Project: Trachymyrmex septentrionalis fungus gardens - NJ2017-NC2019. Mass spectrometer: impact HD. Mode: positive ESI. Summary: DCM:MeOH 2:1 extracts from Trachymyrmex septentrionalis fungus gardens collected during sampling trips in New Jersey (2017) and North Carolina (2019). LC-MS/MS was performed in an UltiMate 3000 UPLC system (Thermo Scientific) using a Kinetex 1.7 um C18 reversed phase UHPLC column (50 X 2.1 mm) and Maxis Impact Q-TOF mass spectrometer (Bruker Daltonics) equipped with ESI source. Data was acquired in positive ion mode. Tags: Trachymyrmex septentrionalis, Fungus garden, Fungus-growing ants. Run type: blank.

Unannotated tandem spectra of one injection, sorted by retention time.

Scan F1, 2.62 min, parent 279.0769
s [over 40%]: 108.0124 124.0571 155.9859 204.0231
m [10 to 40%]: 92.0147 186.0109 213.0947 279.0764
w [up to 10%]: 65.0000 95.0260 109.0156 122.0416 125.0416 125.0614

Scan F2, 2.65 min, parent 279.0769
s [over 40%]: 108.0125 124.0574 204.0238
m [10 to 40%]: 92.0149 155.9852 186.0110 213.0946
w [up to 10%]: 80.0129 95.0255 110.0281 122.0419 125.0413 125.0596 279.0752

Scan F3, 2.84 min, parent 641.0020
s [over 40%]: 602.0204
m [10 to 40%]: 297.4782 582.0166

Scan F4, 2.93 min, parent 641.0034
s [over 40%]: 602.0211
m [10 to 40%]: 582.0359 603.0189 622.0324

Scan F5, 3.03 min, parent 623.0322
s [over 40%]: 540.0031 623.0309
m [10 to 40%]: 331.9422 393.9630 413.9708 415.9660 455.9821 475.9889 477.9850 558.0143
w [up to 10%]: 289.9300 351.9501 457.9775 541.0077

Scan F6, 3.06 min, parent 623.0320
s [over 40%]: 540.0037 623.0319
m [10 to 40%]: 331.9437 393.9621 413.9698 415.9653 455.9827 475.9899 477.9854 541.0063 558.0150
w [up to 10%]: 289.9294 351.9499 457.9774

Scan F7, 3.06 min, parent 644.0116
s [over 40%]: 644.0084
m [10 to 40%]: 602.0192
w [up to 10%]: 582.0071 603.0328

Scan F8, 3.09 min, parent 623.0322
s [over 40%]: 540.0045 623.0315
m [10 to 40%]: 331.9438 393.9630 413.9704 415.9655 455.9819 475.9895 477.9855 541.0069 558.0140
w [up to 10%]: 289.9291 351.9511 457.9773

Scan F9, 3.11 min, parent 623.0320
s [over 40%]: 540.0033 623.0316
m [10 to 40%]: 331.9433 393.9628 413.9698 415.9661 455.9823 475.9892 477.9851 558.0151
w [up to 10%]: 289.9287 351.9499 457.9779 541.0065

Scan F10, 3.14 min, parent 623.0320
s [over 40%]: 540.0031 623.0325
m [10 to 40%]: 331.9424 393.9625 413.9700 415.9654 455.9823 475.9896 477.9848 558.0150
w [up to 10%]: 289.9294 351.9497 457.9784 541.0067

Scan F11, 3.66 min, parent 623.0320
s [over 40%]: 540.0038 623.0319
m [10 to 40%]: 331.9422 393.9636 413.9713 415.9658 455.9826 475.9888 477.9856 558.0142
w [up to 10%]: 289.9296 351.9509 457.9801 541.0072

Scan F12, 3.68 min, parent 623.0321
s [over 40%]: 540.0038 623.0317
m [10 to 40%]: 331.9435 393.9630 413.9706 415.9664 455.9821 475.9895 477.9849 541.0071 558.0150
w [up to 10%]: 289.9310 351.9498 457.9777

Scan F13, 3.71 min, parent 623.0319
s [over 40%]: 540.0036 623.0319
m [10 to 40%]: 331.9425 393.9623 413.9694 415.9658 455.9830 475.9886 477.9844 541.0063 558.0151
w [up to 10%]: 289.9294 351.9502 457.9772

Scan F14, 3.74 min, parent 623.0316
s [over 40%]: 540.0032 623.0315
m [10 to 40%]: 331.9429 351.9498 393.9630 413.9698 415.9659 455.9825 475.9894 477.9856 541.0043 558.0148
w [up to 10%]: 289.9298 457.9776

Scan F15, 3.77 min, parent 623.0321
s [over 40%]: 540.0038 623.0321
m [10 to 40%]: 393.9634 413.9704 415.9654 455.9823 475.9893 477.9849 558.0163
w [up to 10%]: 289.9289 331.9428 351.9521 457.9788 541.0078

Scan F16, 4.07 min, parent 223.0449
s [over 40%]: 190.9803 207.0116 208.9916
m [10 to 40%]: 209.9941
w [up to 10%]: 91.0213 118.9672 150.9986 169.0113 191.9783 192.9777 208.0110 210.9924 214.9702

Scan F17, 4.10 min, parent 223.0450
s [over 40%]: 190.9792 207.0114 208.9921
m [10 to 40%]: 132.9846 169.0086 191.9767 209.9917 210.9887
w [up to 10%]: 136.0611 180.9550 196.9578 198.9704 208.0145

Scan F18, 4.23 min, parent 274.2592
s [over 40%]: 274.2596
m [10 to 40%]: 256.2483
w [up to 10%]: 70.0247 88.0408 102.0583 106.0542 212.2160 230.2285 257.2519

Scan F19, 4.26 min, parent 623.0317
s [over 40%]: 540.0040 623.0318
m [10 to 40%]: 331.9422 393.9629 413.9695 415.9649 455.9820 475.9892 477.9843 558.0154
w [up to 10%]: 289.9297 351.9498 457.9781 541.0060

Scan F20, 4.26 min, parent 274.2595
s [over 40%]: 274.2591
m [10 to 40%]: 256.2478
w [up to 10%]: 70.0271 84.9205 88.0398 102.0567 106.0540 130.9787 135.0523 212.2176 230.2306 257.2513

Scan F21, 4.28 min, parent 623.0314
s [over 40%]: 540.0040 623.0322
m [10 to 40%]: 331.9431 393.9621 413.9688 415.9656 455.9827 475.9895 477.9856 541.0061 558.0161
w [up to 10%]: 289.9292 351.9509 457.9789

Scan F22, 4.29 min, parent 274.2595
s [over 40%]: 274.2597
m [10 to 40%]: 106.0543 256.2502
w [up to 10%]: 70.0265 88.0393 102.0586 212.2175

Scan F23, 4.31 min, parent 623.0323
s [over 40%]: 540.0037 623.0312
m [10 to 40%]: 331.9423 393.9630 413.9691 415.9654 455.9823 475.9887 477.9845 541.0051 558.0140
w [up to 10%]: 289.9285 351.9496 457.9774

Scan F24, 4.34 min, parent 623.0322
s [over 40%]: 540.0034 623.0319
m [10 to 40%]: 331.9429 393.9628 413.9712 415.9659 455.9824 475.9897 477.9846 558.0154
w [up to 10%]: 289.9305 351.9505 457.9802 541.0054

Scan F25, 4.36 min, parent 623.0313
s [over 40%]: 540.0040 623.0311
m [10 to 40%]: 331.9429 393.9623 413.9707 415.9648 455.9828 475.9894 477.9847 558.0145
w [up to 10%]: 289.9297 351.9501 457.9788 541.0046

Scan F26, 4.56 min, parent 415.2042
s [over 40%]: 119.0551
m [10 to 40%]: 120.0594 135.0509
w [up to 10%]: 107.0529 117.0393 136.0573

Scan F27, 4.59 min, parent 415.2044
s [over 40%]: 119.0551
m [10 to 40%]: 107.0523 120.0589 135.0520
w [up to 10%]: 91.0198

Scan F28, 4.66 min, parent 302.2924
s [over 40%]: 302.2918
m [10 to 40%]: 284.2787
w [up to 10%]: 88.0403 102.0604 106.0545 285.2907

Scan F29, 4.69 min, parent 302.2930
s [over 40%]: 302.2917
m [10 to 40%]: 106.0537 284.2803
w [up to 10%]: 70.0263 88.0405 258.2625 285.2887

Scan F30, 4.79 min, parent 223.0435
s [over 40%]: 190.9785 207.0115 208.9912
m [10 to 40%]: 119.0162 191.9783 209.9926

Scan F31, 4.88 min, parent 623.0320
s [over 40%]: 540.0037 623.0316
m [10 to 40%]: 331.9439 393.9627 413.9705 415.9658 455.9831 475.9906 477.9860 541.0059 558.0149
w [up to 10%]: 289.9297 351.9508 457.9783

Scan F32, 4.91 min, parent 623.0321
s [over 40%]: 540.0038 623.0322
m [10 to 40%]: 393.9627 413.9702 415.9665 455.9816 475.9896 477.9854 558.0162
w [up to 10%]: 289.9296 331.9431 351.9510 457.9774 541.0053

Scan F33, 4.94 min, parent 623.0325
s [over 40%]: 540.0038 623.0322
m [10 to 40%]: 393.9624 413.9701 415.9667 455.9815 475.9892 477.9847 541.0068 558.0143
w [up to 10%]: 289.9297 331.9435 351.9508 457.9785

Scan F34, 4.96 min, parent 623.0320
s [over 40%]: 540.0040 623.0317
m [10 to 40%]: 331.9427 393.9637 413.9716 415.9661 455.9832 475.9894 477.9850 541.0063 558.0156
w [up to 10%]: 289.9303 351.9491 457.9776

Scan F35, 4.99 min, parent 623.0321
s [over 40%]: 540.0034 623.0320
m [10 to 40%]: 331.9424 393.9631 413.9697 415.9666 455.9824 475.9889 477.9850 541.0079 558.0160
w [up to 10%]: 289.9297 351.9505 457.9789

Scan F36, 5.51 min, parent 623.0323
s [over 40%]: 540.0042 623.0317
m [10 to 40%]: 331.9434 393.9625 413.9705 415.9662 455.9821 475.9899 477.9851 541.0084 558.0148
w [up to 10%]: 289.9288 351.9511 457.9794

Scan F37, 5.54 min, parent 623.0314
s [over 40%]: 540.0034 623.0318
m [10 to 40%]: 393.9629 413.9703 415.9661 455.9832 475.9899 477.9860 558.0151
w [up to 10%]: 289.9286 331.9432 351.9496 457.9775 541.0079

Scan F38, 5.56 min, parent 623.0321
s [over 40%]: 540.0038 623.0313
m [10 to 40%]: 331.9421 393.9634 413.9703 415.9657 455.9834 475.9891 477.9845 541.0057 558.0140
w [up to 10%]: 289.9295 351.9497 457.9801

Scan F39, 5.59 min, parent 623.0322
s [over 40%]: 540.0041 623.0316
m [10 to 40%]: 331.9432 393.9636 413.9695 415.9665 455.9829 475.9895 477.9847 558.0135
w [up to 10%]: 269.9219 289.9289 351.9500 541.0054

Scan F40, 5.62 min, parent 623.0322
s [over 40%]: 540.0048 623.0323
m [10 to 40%]: 331.9426 393.9626 413.9704 415.9651 455.9825 475.9901 477.9857 541.0063 558.0148
w [up to 10%]: 289.9303 351.9493 457.9774

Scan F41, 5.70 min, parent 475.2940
s [over 40%]: 251.0309 307.0971 363.1632
m [10 to 40%]: 252.0349 308.0995 364.1642
w [up to 10%]: 137.0324

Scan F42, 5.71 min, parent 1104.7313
s [over 40%]: 682.6364 683.6396
m [10 to 40%]: 300.2771 664.6298 680.6543 684.6376
w [up to 10%]: 646.6232 665.6328 681.6367

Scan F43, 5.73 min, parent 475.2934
s [over 40%]: 251.0301 307.0965 363.1619
m [10 to 40%]: 308.1030 364.1653
w [up to 10%]: 252.0333 309.1059 473.3479

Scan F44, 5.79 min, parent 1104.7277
s [over 40%]: 682.6363 683.6378
m [10 to 40%]: 684.6440
w [up to 10%]: 282.2647 664.6338 665.6341 680.6524

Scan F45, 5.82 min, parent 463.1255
s [over 40%]: 223.0449 225.0265 299.0493
m [10 to 40%]: 207.0110 224.0446 226.0249 227.0281 281.0382 284.9947 300.0494
w [up to 10%]: 266.9861 283.0196 301.0491 355.0621

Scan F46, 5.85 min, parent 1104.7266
s [over 40%]: 682.6355
m [10 to 40%]: 683.6417 684.6398
w [up to 10%]: 282.2677 664.6274 665.6233 680.6556

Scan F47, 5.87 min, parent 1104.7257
s [over 40%]: 682.6354
m [10 to 40%]: 683.6406 684.6298
w [up to 10%]: 282.2666 300.2774 442.3801 664.6245 665.6360 680.6587 681.6627

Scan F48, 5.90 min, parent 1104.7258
s [over 40%]: 682.6359 683.6389
m [10 to 40%]: 664.6250 684.6439
w [up to 10%]: 184.0508 216.9042 265.2301 282.2612 300.2734 665.6487 680.6583 681.6547

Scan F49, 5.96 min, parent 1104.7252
s [over 40%]: 682.6364 683.6404
m [10 to 40%]: 684.6414
w [up to 10%]: 265.2345 300.2771 664.6307 680.6473 681.6537 685.6584

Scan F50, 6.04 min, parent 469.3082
s [over 40%]: 469.3104
m [10 to 40%]: 311.2818 368.3428
w [up to 10%]: 312.2907 353.2537 369.3514 370.3571

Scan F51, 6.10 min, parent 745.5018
s [over 40%]: 184.0511 194.9818
m [10 to 40%]: 185.0527
w [up to 10%]: 124.9698 300.2748 551.4960 552.5016 571.4698 572.4749 743.4875 745.4980

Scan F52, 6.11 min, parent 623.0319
s [over 40%]: 540.0034 623.0311
m [10 to 40%]: 331.9425 393.9630 413.9699 415.9662 455.9818 475.9895 477.9844 541.0070 558.0138
w [up to 10%]: 289.9294 351.9496 457.9803

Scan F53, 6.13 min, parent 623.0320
s [over 40%]: 540.0032 623.0313
m [10 to 40%]: 393.9625 413.9697 415.9655 455.9823 475.9902 477.9842 541.0063 558.0148
w [up to 10%]: 289.9302 331.9420 351.9498 457.9783

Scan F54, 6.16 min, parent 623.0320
s [over 40%]: 540.0039 623.0313
m [10 to 40%]: 331.9424 351.9498 393.9627 413.9702 415.9666 455.9829 475.9900 477.9858 558.0150
w [up to 10%]: 289.9305 457.9784 541.0090

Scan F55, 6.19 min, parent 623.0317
s [over 40%]: 540.0042 623.0322
m [10 to 40%]: 331.9427 393.9641 413.9699 415.9661 455.9814 475.9907 477.9851 558.0148
w [up to 10%]: 289.9301 351.9519 457.9782 541.0067

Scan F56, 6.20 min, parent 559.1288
s [over 40%]: 559.1295
w [up to 10%]: 223.0443 225.0223 227.0212 268.9735 286.9966 302.0457 357.0563 358.0488

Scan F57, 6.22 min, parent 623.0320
s [over 40%]: 540.0042 623.0319
m [10 to 40%]: 331.9428 393.9626 413.9705 415.9654 455.9828 475.9894 477.9861 541.0070 558.0150
w [up to 10%]: 289.9291 351.9514 457.9787

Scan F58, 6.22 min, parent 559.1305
s [over 40%]: 559.1290
w [up to 10%]: 223.0442 225.0408 227.0232 266.9831 284.9992 286.9910 299.0509 300.0483 301.0468 355.0584 356.0623 357.0597 358.0637

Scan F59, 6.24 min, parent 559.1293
s [over 40%]: 559.1296
w [up to 10%]: 223.0433 224.0451 225.0284 226.0315 227.0227 284.9961 286.9937 299.0450 301.0464 355.0606 357.0561 358.0456

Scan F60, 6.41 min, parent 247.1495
s [over 40%]: 124.0573
m [10 to 40%]: 148.0604 165.0899
w [up to 10%]: 107.0281 125.0612 149.0659 189.0877

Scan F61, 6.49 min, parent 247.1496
s [over 40%]: 124.0574
m [10 to 40%]: 148.0605 165.0883
w [up to 10%]: 83.0233 107.0270 125.0556 149.0632

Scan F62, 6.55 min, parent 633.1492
s [over 40%]: 633.1517
m [10 to 40%]: 357.0563
w [up to 10%]: 223.0474 225.0453 285.0040 299.0512 301.0456 355.0628 356.0618 359.0464 361.0150 371.0912 373.0899 431.0722

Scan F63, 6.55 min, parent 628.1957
s [over 40%]: 223.0447 284.9980 299.0490 355.0597 356.0602
m [10 to 40%]: 225.0239 281.0355 357.0572 359.0188 371.0907 625.0353
w [up to 10%]: 149.0169 224.0470 341.0092

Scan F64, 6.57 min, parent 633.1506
s [over 40%]: 633.1498
m [10 to 40%]: 357.0607
w [up to 10%]: 223.0452 225.0332 284.9939 286.9934 299.0507 300.0492 301.0468 355.0605 356.0600 358.0517 361.0204 373.0875

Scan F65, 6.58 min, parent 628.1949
s [over 40%]: 223.0449 284.9961 299.0494 355.0602
m [10 to 40%]: 225.0256 266.9828 281.0370 300.0488 356.0608 357.0596 359.0209 360.0178 371.0932 429.0813

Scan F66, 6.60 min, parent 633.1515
s [over 40%]: 633.1497
m [10 to 40%]: 357.0572
w [up to 10%]: 223.0442 224.0443 225.0452 227.0235 268.9779 284.9976 286.9972 299.0515 301.0469 355.0630 356.0619 361.0164

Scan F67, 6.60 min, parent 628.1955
s [over 40%]: 223.0442 299.0489 355.0608
m [10 to 40%]: 224.0463 225.0251 266.9843 281.0368 284.9972 300.0479 356.0610 357.0585 359.0180 371.0943
w [up to 10%]: 360.0190

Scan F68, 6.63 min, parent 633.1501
s [over 40%]: 633.1501
w [up to 10%]: 73.0078 223.0456 225.0299 284.9903 286.9937 299.0463 301.0490 355.0643 356.0588 357.0535 358.0617 361.0181 373.0865

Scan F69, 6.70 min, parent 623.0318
s [over 40%]: 540.0034 623.0317
m [10 to 40%]: 331.9430 393.9632 413.9694 415.9658 455.9825 475.9882 477.9842 558.0150
w [up to 10%]: 289.9295 351.9504 457.9779 541.0091

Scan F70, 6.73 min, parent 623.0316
s [over 40%]: 540.0036 623.0316
m [10 to 40%]: 331.9428 393.9631 413.9690 415.9659 455.9832 475.9904 477.9853 558.0155
w [up to 10%]: 289.9302 351.9508 457.9779 541.0073

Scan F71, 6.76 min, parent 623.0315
s [over 40%]: 540.0040 623.0313
m [10 to 40%]: 331.9435 393.9628 413.9702 415.9656 455.9822 475.9893 477.9849 541.0056 558.0151
w [up to 10%]: 289.9292 351.9506 457.9778

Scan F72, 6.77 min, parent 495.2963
s [over 40%]: 495.2966
w [up to 10%]: 493.2174

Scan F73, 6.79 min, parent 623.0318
s [over 40%]: 540.0031 623.0315
m [10 to 40%]: 331.9431 393.9627 413.9709 415.9650 455.9824 475.9886 477.9853 558.0149
w [up to 10%]: 289.9307 351.9488 457.9776 541.0070

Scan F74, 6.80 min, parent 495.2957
s [over 40%]: 495.2959
w [up to 10%]: 184.8658 437.1837 493.2269 493.3095 493.4564

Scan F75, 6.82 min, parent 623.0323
s [over 40%]: 540.0040 623.0320
m [10 to 40%]: 393.9627 413.9692 415.9659 455.9825 475.9899 477.9846 558.0147
w [up to 10%]: 289.9302 331.9420 351.9502 457.9789 541.0081

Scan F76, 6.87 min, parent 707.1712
s [over 40%]: 707.1714
m [10 to 40%]: 184.0515
w [up to 10%]: 223.0450 225.0260 280.2492 284.9959 300.0493 301.0470 355.0588 356.0635 357.0612 358.0618 361.0147 371.0928

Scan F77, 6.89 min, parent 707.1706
s [over 40%]: 707.1714
m [10 to 40%]: 184.0512 357.0586
w [up to 10%]: 223.0432 224.0445 225.0405 299.0489 300.0472 301.0459 355.0603 356.0618 360.0205 361.0198 431.0791

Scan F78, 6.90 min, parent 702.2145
s [over 40%]: 299.0493 355.0596 356.0607 359.0187
m [10 to 40%]: 184.0511 223.0451 225.0263 281.0375 284.9960 300.0486 341.0079 357.0599 371.0924 429.0807

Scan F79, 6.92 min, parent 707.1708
s [over 40%]: 707.1695
w [up to 10%]: 184.0495 223.0461 225.0392 284.9931 299.0498 301.0472 355.0587 356.0593 357.0590 358.0585 360.0177 361.0154 431.0804

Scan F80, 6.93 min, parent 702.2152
s [over 40%]: 223.0448 299.0490 355.0597 359.0166
m [10 to 40%]: 184.0513 225.0249 281.0364 284.9959 300.0481 356.0609 357.0589 360.0181 371.0921 429.0824

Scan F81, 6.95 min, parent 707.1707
s [over 40%]: 707.1699
w [up to 10%]: 184.0516 223.0451 224.0466 284.9962 299.0480 300.0479 301.0475 355.0608 356.0603 357.0556 359.0176 361.0152 431.0802

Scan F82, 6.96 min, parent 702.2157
s [over 40%]: 299.0495 355.0599 356.0609 359.0172
m [10 to 40%]: 184.0508 223.0454 225.0217 281.0384 284.9942 300.0520 357.0594 360.0195 371.0909 429.0805

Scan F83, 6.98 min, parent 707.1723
s [over 40%]: 184.0508 707.1700
m [10 to 40%]: 355.0597 357.0587 692.6575 704.6486
w [up to 10%]: 262.2370 280.2461 356.0589 607.3868 608.3995 704.6024 705.5665 705.6061

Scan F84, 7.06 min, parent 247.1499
s [over 40%]: 124.0570
m [10 to 40%]: 107.0275 148.0615
w [up to 10%]: 83.0240 125.0594 165.0896

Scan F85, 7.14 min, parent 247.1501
s [over 40%]: 124.0570
m [10 to 40%]: 107.0282 148.0603
w [up to 10%]: 83.0247 102.0565 108.0330 125.0584 165.0888 189.0887

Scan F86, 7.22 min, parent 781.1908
s [over 40%]: 781.1904
m [10 to 40%]: 299.0451 301.0459 355.0612 356.0608 357.0577 359.0186 373.0906
w [up to 10%]: 286.9934 300.0501 358.0609 360.0178 361.0208 371.0926

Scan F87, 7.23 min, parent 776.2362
s [over 40%]: 355.0600 359.0184
m [10 to 40%]: 223.0467 281.0371 284.9943 297.0686 299.0483 341.0056 356.0615 357.0579 360.0178 371.0920 429.0805 430.0836

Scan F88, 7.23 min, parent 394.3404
s [over 40%]: 394.3395
m [10 to 40%]: 134.0677
w [up to 10%]: 163.0463 323.2463

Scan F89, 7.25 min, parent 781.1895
s [over 40%]: 781.1918
m [10 to 40%]: 355.0600 356.0628 357.0579
w [up to 10%]: 223.0461 284.9958 299.0492 300.0482 301.0469 359.0204 360.0210 361.0157 371.0946 431.0859

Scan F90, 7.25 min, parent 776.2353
s [over 40%]: 299.0492 355.0607
m [10 to 40%]: 223.0444 225.0250 284.9969 300.0495 356.0614 357.0577 359.0184 360.0189 371.0914 372.0931 429.0849
w [up to 10%]: 341.0089

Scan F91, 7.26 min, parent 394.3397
s [over 40%]: 394.3394
m [10 to 40%]: 134.0688
w [up to 10%]: 184.8705 323.2477 392.2790
